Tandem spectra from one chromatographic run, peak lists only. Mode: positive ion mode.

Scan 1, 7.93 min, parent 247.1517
107.0342 [16] | 121.0506 [5] | 124.0622 [100] | 125.0650 [8] | 148.0646 [29] | 188.0887 [6] | 190.1201 [6] | 228.2137 [9] | 232.1543 [5]

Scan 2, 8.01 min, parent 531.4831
123.0166 [6] | 153.0716 [5] | 176.0447 [8] | 203.0371 [6] | 223.0780 [4] | 236.1357 [5] | 365.0990 [17] | 529.3071 [6] | 529.4545 [10] | 531.4835 [100]

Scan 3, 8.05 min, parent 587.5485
123.0190 [2] | 137.0336 [2] | 184.9656 [3] | 195.0789 [2] | 237.0919 [2] | 365.1040 [2] | 585.3183 [4] | 585.4479 [2] | 585.5330 [3] | 587.5458 [100]

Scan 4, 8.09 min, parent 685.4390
184.9628 [4] | 329.2918 [5] | 365.1039 [7] | 433.2929 [4] | 575.5013 [19] | 683.3667 [4] | 683.4064 [5] | 683.4575 [5] | 683.6229 [9] | 685.4370 [100]

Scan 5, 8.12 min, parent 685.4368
123.0146 [5] | 338.0473 [4] | 341.2039 [5] | 365.0973 [7] | 575.5037 [18] | 682.6212 [4] | 683.4403 [9] | 683.5964 [6] | 683.6441 [4] | 685.4378 [100]

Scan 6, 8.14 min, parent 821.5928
267.0855 [16] | 523.3325 [24] | 541.3510 [20] | 565.3438 [21] | 760.6089 [35] | 761.6199 [15] | 803.5848 [40] | 804.5920 [19] | 819.6945 [14] | 821.5912 [100]

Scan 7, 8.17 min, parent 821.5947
267.0843 [27] | 285.0956 [19] | 523.3382 [26] | 541.3499 [17] | 758.5950 [23] | 760.6139 [28] | 761.6062 [16] | 803.5715 [29] | 804.5825 [26] | 821.5924 [100]

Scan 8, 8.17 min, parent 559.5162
122.0703 [2] | 166.0381 [2] | 181.0639 [2] | 184.9599 [10] | 237.0949 [4] | 556.3771 [2] | 557.3541 [3] | 557.4788 [4] | 557.5114 [4] | 559.5148 [100]

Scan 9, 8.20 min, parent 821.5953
267.0812 [21] | 523.3345 [56] | 541.3438 [27] | 565.3441 [21] | 760.6119 [54] | 803.5862 [43] | 804.5815 [27] | 818.6844 [22] | 819.6943 [20] | 821.5891 [100]

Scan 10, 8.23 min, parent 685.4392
175.0130 [7] | 176.0466 [6] | 251.1200 [5] | 341.1991 [7] | 575.5075 [15] | 683.3893 [7] | 683.5089 [8] | 683.5815 [6] | 683.6292 [9] | 685.4364 [100]

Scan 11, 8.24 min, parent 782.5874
184.0536 [100] | 185.0565 [7] | 207.9807 [8] | 415.2770 [4] | 695.5245 [55] | 696.5250 [21] | 697.5282 [7] | 708.5554 [8] | 739.4316 [6] | 782.5895 [36]

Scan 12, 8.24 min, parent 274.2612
70.0338 [6] | 88.0444 [9] | 105.0448 [4] | 106.0578 [9] | 191.0657 [4] | 230.1330 [3] | 230.2314 [6] | 233.1138 [4] | 256.2515 [14] | 274.2608 [100]

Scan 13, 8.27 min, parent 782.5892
184.0535 [100] | 207.9805 [10] | 415.2748 [5] | 639.4973 [5] | 695.5244 [56] | 696.5275 [27] | 697.5397 [9] | 708.5596 [9] | 739.4286 [7] | 782.5931 [33]

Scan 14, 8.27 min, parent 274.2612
70.0329 [3] | 88.0460 [9] | 102.0639 [4] | 106.0610 [5] | 191.0660 [4] | 212.2193 [3] | 230.2323 [5] | 233.1151 [4] | 256.2487 [20] | 274.2612 [100]

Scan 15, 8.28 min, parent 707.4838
208.1017 [6] | 446.3408 [11] | 495.2650 [14] | 551.3223 [11] | 607.3876 [16] | 639.4971 [100] | 640.5008 [54] | 641.4995 [16] | 663.4547 [12] | 674.6074 [10]

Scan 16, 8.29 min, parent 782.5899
184.0539 [100] | 185.0580 [6] | 207.9817 [10] | 695.5251 [59] | 696.5266 [34] | 697.5329 [9] | 708.5544 [10] | 739.4218 [5] | 780.5541 [5] | 782.5917 [42]

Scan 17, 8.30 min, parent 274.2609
88.0467 [4] | 106.0600 [13] | 148.0642 [3] | 202.1452 [2] | 203.0764 [3] | 230.2332 [4] | 254.2354 [4] | 256.2496 [27] | 272.1308 [4] | 274.2603 [100]

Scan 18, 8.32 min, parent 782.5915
184.0539 [100] | 185.0575 [6] | 207.9815 [8] | 415.2776 [6] | 695.5264 [65] | 696.5275 [28] | 697.5312 [8] | 708.5577 [13] | 739.4323 [6] | 782.5916 [47]

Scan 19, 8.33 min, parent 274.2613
70.0329 [4] | 88.0471 [10] | 102.0644 [5] | 105.0436 [3] | 106.0647 [3] | 212.2203 [5] | 230.1277 [3] | 254.2345 [7] | 256.2485 [15] | 274.2617 [100]

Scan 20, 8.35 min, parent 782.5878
184.0536 [100] | 185.0573 [4] | 207.9797 [8] | 695.5241 [66] | 696.5250 [30] | 697.5337 [11] | 708.5557 [7] | 739.4241 [4] | 780.5552 [6] | 782.5914 [51]

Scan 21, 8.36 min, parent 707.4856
446.3424 [19] | 495.2660 [16] | 551.3220 [27] | 607.3908 [29] | 608.3975 [20] | 639.4937 [100] | 640.4995 [44] | 663.4539 [35] | 664.4609 [17] | 705.6021 [54]

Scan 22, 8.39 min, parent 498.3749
175.0133 [7] | 176.0473 [15] | 181.0627 [5] | 184.9618 [9] | 236.1339 [100] | 237.1399 [12] | 238.1369 [5] | 365.0904 [7] | 480.3607 [12] | 498.3728 [66]

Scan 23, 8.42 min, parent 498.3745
144.0790 [9] | 181.0647 [6] | 184.9615 [12] | 236.1340 [100] | 237.1353 [11] | 251.1106 [6] | 365.0965 [22] | 480.3641 [17] | 481.3591 [6] | 498.3745 [68]

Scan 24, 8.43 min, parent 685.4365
685.4360 [100]

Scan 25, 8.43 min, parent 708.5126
439.1971 [14] | 495.2623 [82] | 496.2670 [29] | 551.3265 [97] | 552.3292 [36] | 607.3892 [100] | 608.3925 [52] | 663.4541 [70] | 664.4558 [44] | 665.4600 [10]

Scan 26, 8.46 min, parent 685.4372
685.4369 [100]

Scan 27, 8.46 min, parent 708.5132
439.1960 [11] | 495.2622 [82] | 496.2664 [23] | 551.3267 [100] | 552.3296 [46] | 607.3903 [94] | 608.3940 [48] | 663.4536 [75] | 664.4576 [38] | 665.4611 [8]

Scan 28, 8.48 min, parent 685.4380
685.4377 [100]

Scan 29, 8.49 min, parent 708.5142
439.1970 [16] | 495.2631 [79] | 496.2665 [26] | 551.3268 [100] | 552.3318 [41] | 607.3913 [92] | 608.3957 [48] | 609.3979 [10] | 663.4544 [83] | 664.4579 [40]

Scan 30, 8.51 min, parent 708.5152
439.1986 [18] | 495.2635 [94] | 496.2663 [29] | 551.3277 [100] | 552.3306 [40] | 553.3325 [10] | 607.3913 [96] | 608.3945 [45] | 663.4547 [77] | 664.4592 [43]

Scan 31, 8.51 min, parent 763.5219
101.0430 [58] | 236.1339 [14] | 480.3640 [9] | 498.3765 [53] | 499.3799 [18] | 500.3860 [5] | 760.6127 [100] | 761.6149 [61]

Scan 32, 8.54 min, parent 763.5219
101.0433 [48] | 236.1342 [13] | 480.3637 [10] | 498.3767 [51] | 499.3801 [17] | 760.6124 [100] | 761.6147 [54]

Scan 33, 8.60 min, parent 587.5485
123.0172 [3] | 175.0130 [2] | 176.0420 [3] | 184.9588 [3] | 283.2716 [2] | 365.0995 [4] | 584.2667 [2] | 585.3725 [2] | 585.5247 [3] | 587.5467 [100]

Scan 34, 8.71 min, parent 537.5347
281.2816 [19] | 282.2673 [100] | 283.2695 [17] | 299.2948 [20] | 300.2979 [5]

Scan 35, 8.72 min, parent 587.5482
123.0179 [4] | 137.0331 [4] | 162.0285 [4] | 184.9601 [10] | 282.2690 [3] | 283.2709 [6] | 300.2924 [3] | 365.1045 [3] | 585.5370 [6] | 587.5478 [100]

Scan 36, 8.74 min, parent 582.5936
281.2830 [26] | 282.2668 [100] | 283.2689 [15] | 299.2946 [48] | 300.2973 [10] | 521.5266 [9] | 537.5341 [18] | 538.5339 [6] | 580.6047 [6]

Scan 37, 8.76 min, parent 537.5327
281.2809 [10] | 282.2670 [100] | 283.2706 [27] | 299.2928 [17]

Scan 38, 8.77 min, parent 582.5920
281.2827 [25] | 282.2673 [100] | 283.2701 [22] | 299.2959 [42] | 300.2953 [7] | 521.5267 [12] | 522.5350 [6] | 537.5292 [19] | 538.5341 [6] | 580.5983 [11]

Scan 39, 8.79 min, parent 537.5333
256.2496 [5] | 265.0959 [4] | 281.2828 [19] | 282.2669 [100] | 283.2676 [23] | 284.2731 [7] | 299.2913 [16] | 300.2971 [4]

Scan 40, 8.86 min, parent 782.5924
184.0539 [36] | 415.2781 [7] | 695.5241 [100] | 696.5269 [49] | 697.5329 [14] | 708.5534 [17] | 709.5590 [5] | 782.5923 [64]

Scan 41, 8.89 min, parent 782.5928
184.0540 [37] | 415.2764 [5] | 695.5247 [100] | 696.5274 [55] | 697.5356 [14] | 708.5541 [15] | 709.5589 [6] | 739.4266 [4] | 782.5928 [71]

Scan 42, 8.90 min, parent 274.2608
70.0315 [5] | 88.0462 [8] | 91.0253 [3] | 106.0593 [15] | 204.0742 [4] | 218.1004 [5] | 230.1231 [7] | 233.1127 [4] | 256.2480 [26] | 274.2614 [100]

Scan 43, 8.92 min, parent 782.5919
184.0535 [38] | 415.2781 [6] | 695.5236 [100] | 696.5269 [53] | 697.5349 [15] | 708.5545 [13] | 709.5591 [7] | 739.4296 [4] | 782.5930 [70]

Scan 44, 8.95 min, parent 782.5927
184.0540 [43] | 415.2779 [8] | 695.5233 [100] | 696.5264 [45] | 697.5316 [15] | 698.5394 [4] | 708.5582 [13] | 709.5632 [8] | 782.5923 [62]

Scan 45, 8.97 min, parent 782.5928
184.0537 [46] | 393.2932 [4] | 415.2752 [10] | 695.5234 [100] | 696.5269 [49] | 697.5341 [15] | 708.5563 [17] | 709.5599 [10] | 782.5935 [67]

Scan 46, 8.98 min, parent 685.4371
184.9585 [2] | 282.2686 [9] | 300.2782 [5] | 329.2847 [3] | 365.0957 [3] | 575.4864 [2] | 661.3698 [2] | 666.6369 [6] | 683.6247 [4] | 685.4369 [100]

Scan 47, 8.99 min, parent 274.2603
70.0335 [8] | 88.0459 [12] | 91.0244 [5] | 102.0631 [12] | 105.0404 [5] | 106.0601 [11] | 230.1236 [5] | 256.2510 [15] | 272.1263 [4] | 274.2607 [100]

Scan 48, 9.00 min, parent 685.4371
264.2533 [4] | 265.2351 [3] | 282.2635 [13] | 300.2770 [4] | 365.0995 [3] | 575.5081 [5] | 666.6382 [7] | 667.6415 [4] | 683.6353 [8] | 685.4363 [100]

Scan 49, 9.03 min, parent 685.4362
176.0470 [4] | 264.2553 [5] | 282.2671 [12] | 300.2770 [7] | 575.5054 [5] | 648.6314 [4] | 666.6459 [10] | 667.6456 [6] | 683.6382 [4] | 685.4388 [100]

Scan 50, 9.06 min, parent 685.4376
83.0553 [3] | 176.0461 [6] | 181.0692 [3] | 282.2676 [14] | 300.2801 [8] | 365.0978 [3] | 575.4955 [6] | 666.6402 [13] | 683.4452 [3] | 685.4384 [100]

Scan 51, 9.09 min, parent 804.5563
146.9592 [84] | 599.5048 [30] | 621.4837 [100] | 622.4876 [39] | 717.4429 [65] | 718.4532 [20] | 745.4797 [77] | 746.4843 [28] | 763.4333 [16] | 804.5574 [88]

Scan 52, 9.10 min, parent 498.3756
144.0794 [4] | 184.9618 [6] | 236.1337 [100] | 237.1349 [10] | 365.0958 [22] | 480.3619 [6] | 481.3654 [6] | 498.3776 [52]

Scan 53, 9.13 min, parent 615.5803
162.0270 [3] | 175.0155 [2] | 176.0463 [4] | 212.9947 [2] | 216.9039 [2] | 295.1429 [2] | 365.0931 [4] | 366.1048 [2] | 613.3432 [4] | 615.5800 [100]

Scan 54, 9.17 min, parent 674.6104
232.1905 [41] | 233.1918 [8] | 301.2528 [67] | 302.2549 [11] | 329.2852 [54] | 330.2877 [15] | 384.3306 [11] | 575.5036 [14] | 672.5949 [16] | 674.6107 [100]

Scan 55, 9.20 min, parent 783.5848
120.9409 [6] | 184.0537 [100] | 185.0571 [6] | 207.9803 [82] | 575.5020 [17] | 576.5069 [6] | 597.4841 [10] | 695.5214 [15] | 696.5262 [6] | 783.5890 [8]

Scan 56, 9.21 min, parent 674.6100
232.1898 [45] | 287.2344 [8] | 301.2523 [72] | 302.2561 [17] | 329.2848 [54] | 330.2878 [14] | 384.3304 [8] | 575.5024 [8] | 672.5937 [18] | 674.6101 [100]

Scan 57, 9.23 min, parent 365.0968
90.9475 [25] | 158.9414 [15] | 162.0342 [5] | 184.8709 [10] | 203.0342 [29] | 226.9353 [12] | 324.3532 [6] | 363.1836 [4] | 365.0954 [100]

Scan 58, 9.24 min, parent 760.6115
184.0539 [37] | 236.1333 [14] | 480.3651 [9] | 498.3761 [52] | 499.3794 [17] | 575.5020 [90] | 576.5059 [38] | 671.5240 [13] | 758.5872 [11] | 760.6113 [100]

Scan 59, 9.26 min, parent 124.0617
78.0040 [7] | 83.0300 [38] | 106.0384 [9] | 107.0327 [20] | 121.0638 [5] | 122.0729 [4] | 124.0621 [100]

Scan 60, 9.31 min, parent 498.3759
144.0800 [5] | 236.1338 [100] | 237.1367 [13] | 408.4116 [27] | 409.4174 [7] | 479.4898 [10] | 480.3667 [9] | 496.5156 [8] | 498.3753 [58]

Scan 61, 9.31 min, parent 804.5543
146.9587 [95] | 599.5005 [31] | 621.4857 [100] | 622.4918 [50] | 623.4911 [19] | 717.4455 [77] | 718.4507 [40] | 745.4817 [48] | 746.4854 [28] | 804.5574 [73]

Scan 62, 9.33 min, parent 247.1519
107.0330 [9] | 118.9496 [4] | 124.0617 [100] | 125.0615 [5] | 136.9633 [5] | 148.0638 [22] | 165.0933 [11]

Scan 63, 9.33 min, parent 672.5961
232.1909 [56] | 287.2348 [10] | 301.2524 [100] | 302.2554 [23] | 327.2704 [10] | 329.2849 [49] | 330.2878 [11] | 384.3306 [17] | 575.5029 [12] | 672.5941 [25]

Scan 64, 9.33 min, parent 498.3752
144.0791 [5] | 236.1337 [100] | 237.1370 [11] | 408.4138 [46] | 409.4184 [12] | 479.4897 [19] | 480.3647 [14] | 480.4894 [4] | 496.5169 [14] | 498.3761 [59]

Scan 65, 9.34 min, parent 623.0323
331.9456 [11] | 393.9647 [15] | 413.9686 [12] | 415.9667 [14] | 455.9851 [14] | 475.9911 [14] | 477.9853 [31] | 540.0033 [87] | 558.0159 [27] | 623.0317 [100]

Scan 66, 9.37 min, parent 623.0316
393.9653 [16] | 413.9711 [9] | 415.9648 [11] | 455.9807 [10] | 475.9886 [15] | 477.9843 [29] | 540.0042 [74] | 541.0091 [8] | 558.0134 [20] | 623.0320 [100]

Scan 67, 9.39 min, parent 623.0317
393.9628 [19] | 413.9696 [10] | 415.9666 [11] | 455.9805 [13] | 475.9882 [17] | 477.9840 [34] | 540.0038 [87] | 541.0048 [8] | 558.0140 [29] | 623.0316 [100]

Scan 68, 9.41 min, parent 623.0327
331.9437 [7] | 393.9639 [16] | 413.9689 [9] | 455.9813 [14] | 475.9890 [16] | 477.9857 [28] | 540.0046 [78] | 541.0036 [10] | 558.0154 [22] | 623.0323 [100]

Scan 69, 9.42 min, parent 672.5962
232.1901 [54] | 233.1941 [14] | 287.2362 [10] | 289.2521 [9] | 301.2523 [100] | 302.2556 [28] | 327.2698 [12] | 329.2859 [33] | 384.3298 [20] | 672.5944 [26]

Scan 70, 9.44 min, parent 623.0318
331.9444 [12] | 393.9625 [12] | 415.9673 [11] | 455.9815 [15] | 475.9910 [21] | 477.9840 [27] | 540.0042 [82] | 541.0070 [10] | 558.0140 [30] | 623.0315 [100]

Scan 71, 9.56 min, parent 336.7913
84.0509 [41] | 112.0852 [32] | 218.1728 [19] | 232.1908 [100] | 287.2339 [45] | 288.2431 [61] | 301.2549 [30] | 302.2596 [37] | 329.2845 [41] | 336.7896 [62]

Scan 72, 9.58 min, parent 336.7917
84.0510 [46] | 112.0857 [67] | 232.1896 [100] | 287.2368 [40] | 287.7365 [22] | 288.2434 [68] | 301.2545 [22] | 302.2591 [36] | 329.2858 [39] | 336.7904 [47]

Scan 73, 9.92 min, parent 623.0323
331.9454 [11] | 393.9635 [21] | 413.9689 [12] | 415.9658 [13] | 455.9839 [19] | 475.9915 [19] | 477.9847 [39] | 540.0039 [96] | 558.0149 [32] | 623.0321 [100]

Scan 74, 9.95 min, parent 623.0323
393.9641 [18] | 413.9716 [12] | 415.9670 [12] | 455.9821 [18] | 475.9879 [20] | 477.9841 [34] | 540.0032 [90] | 541.0074 [10] | 558.0153 [24] | 623.0317 [100]

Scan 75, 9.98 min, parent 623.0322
331.9437 [12] | 393.9646 [20] | 413.9710 [13] | 415.9671 [14] | 455.9819 [19] | 475.9911 [22] | 477.9856 [37] | 540.0034 [97] | 558.0145 [31] | 623.0322 [100]

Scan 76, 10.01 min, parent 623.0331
393.9653 [20] | 413.9713 [12] | 415.9665 [11] | 455.9830 [19] | 475.9897 [20] | 477.9871 [37] | 540.0056 [86] | 541.0067 [10] | 558.0162 [25] | 623.0331 [100]

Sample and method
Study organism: Several mushrooms species
Acquired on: impact HD
Sample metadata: extract: methanol; setting: wild collected, mushroom festival, rural; material: mushroom fruiting body tissue
Study: Mount Pisgah Mushrooms 2019 Samples
